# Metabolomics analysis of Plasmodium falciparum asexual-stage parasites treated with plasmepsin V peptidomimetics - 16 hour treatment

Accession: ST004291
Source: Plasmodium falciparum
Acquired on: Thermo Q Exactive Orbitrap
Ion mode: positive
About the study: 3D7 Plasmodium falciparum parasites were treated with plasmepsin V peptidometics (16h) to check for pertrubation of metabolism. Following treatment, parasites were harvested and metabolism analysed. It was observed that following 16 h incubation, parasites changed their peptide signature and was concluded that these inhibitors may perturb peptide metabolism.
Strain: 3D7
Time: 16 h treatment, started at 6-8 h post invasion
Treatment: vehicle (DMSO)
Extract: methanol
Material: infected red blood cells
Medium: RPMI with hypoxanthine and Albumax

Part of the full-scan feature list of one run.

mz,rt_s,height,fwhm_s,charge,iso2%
653.912,245,5.5e5,7,-,-
729.792,245,4.6e5,10,-,-
667.718,245,4.4e5,11,-,-
790.995,245,4.4e5,9,-,-
714.891,245,4.2e5,6,-,-
759.629,245,4.0e5,31,-,-
656.415,246,1.3e6,9,-,-
731.605,246,1.2e6,44,-,-
649.709,246,9.8e5,11,-,-
640.903,246,9.7e5,10,-,-
663.018,246,9.7e5,16,-,-
658.315,246,8.9e5,7,-,-
689.432,246,8.6e5,11,-,-
667.419,246,8.2e5,18,-,-
676.543,246,8.0e5,18,-,-
667.320,246,7.8e5,16,-,-
685.540,246,7.4e5,17,-,-
641.206,246,5.6e5,6,-,-
700.217,246,5.0e5,15,-,-
685.985,246,4.2e5,6,-,-
703.573,246,8.2e6,39,-,-
690.553,246,9.6e5,13,-,-
684.928,246,8.4e5,7,2,-
667.621,246,7.0e5,13,-,-
645.105,246,5.6e5,5,-,-
656.525,246,5.2e5,11,-,-
663.215,246,5.0e5,7,-,-
689.732,246,4.6e5,9,-,-
660.970,246,4.5e5,8,-,-
796.616,246,4.2e5,10,-,-
705.111,246,4.2e5,4,-,-
636.501,247,9.7e5,8,-,-
675.869,247,7.1e5,9,-,-
640.313,247,6.6e5,7,-,-
670.755,247,5.3e5,4,3,-
631.898,247,5.1e5,12,-,-
680.875,247,5.0e5,9,-,-
680.983,247,4.8e5,12,-,-
623.394,247,4.8e5,12,-,-
671.313,247,4.4e5,12,-,-
645.207,248,9.4e5,6,-,-
649.910,248,9.2e5,6,-,-
702.555,248,8.2e5,21,-,-
671.821,248,7.4e5,7,-,-
729.586,248,6.4e5,30,-,-
636.307,248,6.0e5,18,-,-
667.220,248,5.7e5,16,-,-
747.569,248,5.0e5,8,-,-
749.358,248,4.8e5,7,-,-
663.412,248,4.4e5,13,-,-
355.368,248,4.2e5,8,-,-
705.582,249,1.1e6,35,1,-
700.330,249,1.0e6,8,-,-
676.423,249,8.8e5,7,-,-
685.029,249,8.7e5,6,-,-
641.004,249,7.6e5,7,-,-
730.586,249,7.4e5,7,-,-
658.416,249,7.2e5,5,-,-
693.635,249,6.6e5,15,2,-
690.654,249,6.1e5,8,-,-
700.438,249,5.4e5,18,-,-
705.442,249,5.3e5,3,-,-
685.875,249,4.9e5,21,-,-
624.395,249,4.6e5,9,-,-
768.593,249,4.0e5,7,-,-
658.714,250,6.1e5,8,-,-
656.188,250,4.8e5,15,-,-
670.866,250,4.8e5,7,-,-
801.681,250,4.0e5,57,-,-
705.331,250,4.0e5,9,-,-
651.411,251,8.8e5,18,-,-
640.805,251,8.6e5,7,-,-
812.677,251,6.9e5,27,-,-
619.090,251,5.4e5,6,-,-
680.626,251,5.4e5,6,-,-
664.416,251,4.4e5,17,-,-
646.407,251,4.1e5,4,-,-
86.952,251,4.1e5,28,-,-
704.577,252,3.6e6,38,-,-
815.696,252,2.9e6,137,-,-
787.667,252,1.6e6,72,-,-
339.344,252,9.9e5,62,-,-
689.557,252,8.7e5,33,-,-
654.112,252,7.4e5,20,-,-
817.706,252,4.8e5,72,-,-
717.588,252,4.7e5,6,-,-
732.609,252,4.2e5,43,-,-
661.528,252,4.1e5,6,-,-
675.541,253,1.3e6,27,-,-
746.559,253,9.6e5,22,-,-
676.226,254,7.7e5,13,-,-
645.105,254,5.2e5,6,-,-
645.407,255,7.1e5,9,-,-
671.523,256,4.2e5,5,-,-
656.323,256,4.1e5,6,-,-
87.400,257,4.8e5,18,-,-
338.341,258,3.8e6,64,-,-
207.159,258,2.8e6,12,-,-
725.556,258,1.0e6,37,1,-
430.378,258,5.1e5,16,-,-
450.357,258,4.5e5,17,-,-
427.360,258,2.4e6,18,-,-
224.185,258,1.4e6,15,1,-
448.341,260,5.6e5,18,1,-
652.410,260,5.1e5,8,-,-
646.519,260,4.3e5,7,-,-
426.357,261,8.2e6,19,-,-
524.370,261,7.5e6,16,1,5
428.373,261,7.2e6,19,1,-
522.355,261,2.2e6,14,1,-
424.341,261,1.9e6,16,1,-
546.353,261,1.6e6,17,1,-
520.339,261,9.4e5,13,-,-
414.357,261,8.7e5,18,1,-
544.338,261,6.0e5,16,1,-
552.402,261,5.3e5,19,1,-
400.341,262,9.2e6,16,1,5
480.344,262,6.5e5,14,-,-
194.081,262,6.4e5,11,-,-
254.102,262,5.8e5,10,-,-
778.573,262,4.2e5,61,-,-
422.325,263,4.2e5,13,1,-
510.355,266,5.2e5,17,-,-
386.326,266,4.0e5,13,-,-
496.339,267,6.5e6,14,1,5
518.321,267,1.4e6,14,1,-
816.702,267,1.3e6,148,-,-
466.329,267,6.0e5,13,-,-
398.326,267,5.3e5,14,1,-
372.310,267,4.6e5,15,-,-
315.133,269,7.6e5,9,1,-
333.144,270,4.2e5,9,-,-
453.844,274,4.5e5,9,-,-
837.680,275,5.3e5,25,1,-
835.665,276,9.5e5,27,1,-
256.117,276,7.3e5,5,-,-
276.727,276,5.7e5,6,2,-
272.112,276,4.8e5,5,-,-
340.259,277,2.5e7,6,2,-
679.509,277,6.6e6,6,1,12
351.250,277,5.0e6,6,2,-
242.102,277,2.2e6,6,1,-
701.492,277,1.9e6,6,1,7
172.133,277,1.2e6,7,1,-
696.536,277,1.0e6,6,1,-
453.343,278,4.1e7,5,1,4
475.325,278,1.1e7,4,1,5
470.369,278,8.8e6,4,1,4
361.138,278,2.5e6,4,1,-
300.202,278,1.6e6,4,-,-
217.106,278,1.5e6,5,1,-
252.144,278,1.3e6,3,-,-
257.099,278,1.3e6,4,-,-
235.117,278,1.2e6,3,-,-
258.096,278,1.1e6,6,-,-
393.165,278,9.5e5,4,-,-
289.162,278,7.8e5,5,-,-
599.400,278,7.0e5,3,-,-
413.288,278,6.8e5,4,2,-
244.118,278,6.6e5,5,-,-
362.240,278,6.0e5,7,2,-
375.154,278,5.3e5,6,-,-
149.023,278,5.2e5,11,-,-
166.086,278,4.6e5,21,-,-
232.117,278,4.2e5,5,-,-
240.086,278,4.2e5,5,-,-
267.180,278,4.1e5,5,-,-
372.249,278,4.0e5,4,-,-
373.232,279,3.4e6,4,1,-
239.149,279,1.3e6,4,-,-
462.348,279,1.3e6,6,2,-
256.175,279,9.6e5,4,-,-
198.076,279,6.0e5,10,-,-
261.131,279,5.8e5,4,-,-
476.250,279,5.5e5,4,-,-
395.214,279,4.5e5,4,-,-
227.175,280,1.9e7,11,1,1
296.918,280,1.2e6,155,-,-
234.077,280,1.0e6,35,-,-
249.157,280,7.3e5,10,1,-
252.928,281,5.9e5,135,-,-
195.122,281,5.8e5,21,-,-
526.883,282,8.7e5,168,-,-
212.095,283,5.0e6,57,1,-
358.918,283,4.6e5,126,-,-
168.946,284,2.9e6,165,-,-
349.264,284,1.8e6,11,2,-
446.845,286,4.7e5,175,-,-
548.865,286,4.5e5,175,-,-
171.113,287,4.2e5,57,-,-
464.882,288,5.0e5,138,-,-
128.953,291,8.0e6,172,-,-
402.881,291,4.6e5,172,-,-
274.910,292,1.6e6,136,-,-
380.900,292,8.2e5,127,-,-
380.874,293,7.3e5,112,-,-
632.846,294,4.3e5,176,-,-
234.917,297,2.7e6,159,1,2
318.899,298,1.2e6,159,1,-
369.351,298,5.1e5,5,1,-
